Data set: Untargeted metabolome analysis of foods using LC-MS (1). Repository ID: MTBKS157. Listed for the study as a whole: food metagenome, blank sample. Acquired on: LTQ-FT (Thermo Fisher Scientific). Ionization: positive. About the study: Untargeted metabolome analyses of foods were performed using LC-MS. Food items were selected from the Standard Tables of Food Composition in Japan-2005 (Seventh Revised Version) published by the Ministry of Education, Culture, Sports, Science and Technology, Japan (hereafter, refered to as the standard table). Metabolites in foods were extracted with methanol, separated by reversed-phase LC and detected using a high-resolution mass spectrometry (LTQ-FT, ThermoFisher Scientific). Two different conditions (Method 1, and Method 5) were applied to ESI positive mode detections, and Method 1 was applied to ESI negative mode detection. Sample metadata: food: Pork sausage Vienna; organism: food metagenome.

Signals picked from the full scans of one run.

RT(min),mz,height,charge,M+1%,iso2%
84.10,754.357,7.2e4,1,57,-
84.10,532.265,3.1e4,-,-,-
84.10,599.312,2.5e4,-,-,-
84.13,345.217,3.1e4,-,-,-
84.13,463.301,2.8e4,-,-,-
84.13,650.329,2.6e4,-,-,-
84.13,441.188,2.2e4,-,-,-
84.13,225.112,1.7e4,-,-,-
84.16,436.233,2.9e4,-,-,-
84.19,286.144,4.4e4,-,-,-
84.22,568.340,2.8e4,-,-,-
84.22,730.349,1.6e4,-,-,-
84.25,504.308,3.5e4,-,-,-
84.28,472.400,3.2e4,-,-,-
84.28,424.931,2.9e4,-,-,-
84.28,959.457,2.8e4,-,-,-
84.28,450.785,2.1e4,-,-,-
84.28,684.339,1.7e4,-,-,-
84.31,690.505,4.3e4,-,-,-
84.31,774.446,3.8e4,-,-,-
84.31,613.785,3.8e4,-,-,-
84.31,1380.963,2.7e4,-,-,-
84.31,923.590,2.7e4,-,-,-
84.31,552.408,2.4e4,-,-,-
84.31,670.709,2.0e4,-,-,-
84.31,394.587,1.7e4,-,-,-
84.33,312.149,8.4e4,-,-,-
84.33,375.168,4.4e4,-,-,-
84.33,597.296,3.7e4,1,42,-
84.33,1032.572,2.8e4,1,71,-
84.33,842.106,2.5e4,-,-,-
84.33,571.270,1.6e4,-,-,-
84.36,564.274,2.6e4,-,-,-
84.36,394.580,2.1e4,-,-,-
84.39,313.157,4.5e4,-,-,-
84.39,426.221,3.9e4,-,-,-
84.39,519.960,3.4e4,-,-,-
84.39,1129.400,3.3e4,-,-,-
84.39,424.925,3.0e4,-,-,-
84.39,552.397,2.8e4,-,-,-
84.39,737.369,2.3e4,-,-,-
84.39,956.358,2.0e4,-,-,-
84.39,502.182,1.9e4,-,-,-
84.39,623.260,1.8e4,-,-,-
84.39,480.918,1.8e4,-,-,-
84.39,312.138,1.6e4,-,-,-
84.39,312.142,1.6e4,-,-,-
84.42,1127.630,8.6e4,-,-,-
84.42,1122.354,8.0e4,-,-,-
84.42,846.067,7.0e4,-,-,-
84.42,518.461,7.0e4,-,-,-
84.42,613.689,6.9e4,-,-,-
84.42,1125.866,6.0e4,-,-,-
84.42,559.448,5.4e4,-,-,-
84.42,311.651,5.4e4,-,-,-
84.42,1343.874,5.0e4,-,-,-
84.42,1348.911,5.0e4,-,-,-
84.42,560.756,4.7e4,-,-,-
84.42,481.776,4.4e4,-,-,-
84.42,518.088,4.3e4,-,-,-
84.42,960.955,4.0e4,-,-,-
84.42,662.271,3.9e4,-,-,-
84.42,963.528,3.6e4,-,-,-
84.42,1118.863,3.3e4,-,-,-
84.42,623.342,3.0e4,1,50,-
84.42,559.883,2.9e4,-,-,-
84.42,844.083,2.8e4,-,-,-
84.42,1110.519,2.7e4,-,-,-
84.42,516.724,2.4e4,-,-,-
84.42,552.423,2.4e4,-,-,-
84.42,623.250,2.2e4,-,-,-
84.42,422.298,2.2e4,-,-,-
84.42,609.530,2.1e4,-,-,-
84.42,882.392,2.0e4,-,-,-
84.42,228.073,1.9e4,-,-,-
84.42,623.375,1.6e4,-,-,-
84.42,619.730,1.5e4,-,-,-
84.42,627.319,1.5e4,-,-,-
84.45,847.063,7.7e4,-,-,-
84.45,563.832,7.3e4,-,-,-
84.45,773.440,7.3e4,-,-,-
84.45,481.132,7.1e4,-,-,-
84.45,841.122,5.3e4,-,-,-
84.45,671.961,5.1e4,-,-,-
84.45,520.713,4.7e4,-,-,-
84.45,845.073,4.6e4,-,-,-
84.45,286.144,4.6e4,-,-,-
84.45,615.789,4.5e4,-,-,-
84.45,562.510,4.3e4,-,-,-
84.45,462.291,4.3e4,-,-,-
84.45,480.490,4.2e4,-,-,-
84.45,519.584,4.1e4,2,77,-
84.45,674.480,4.0e4,-,-,-
84.45,840.140,4.0e4,-,-,-
84.45,564.717,3.6e4,-,-,-
84.45,520.336,3.1e4,-,-,-
84.45,516.230,2.8e4,-,-,-
84.45,517.591,2.8e4,-,-,-
84.45,747.862,2.6e4,-,-,-
84.45,965.602,2.5e4,-,-,-
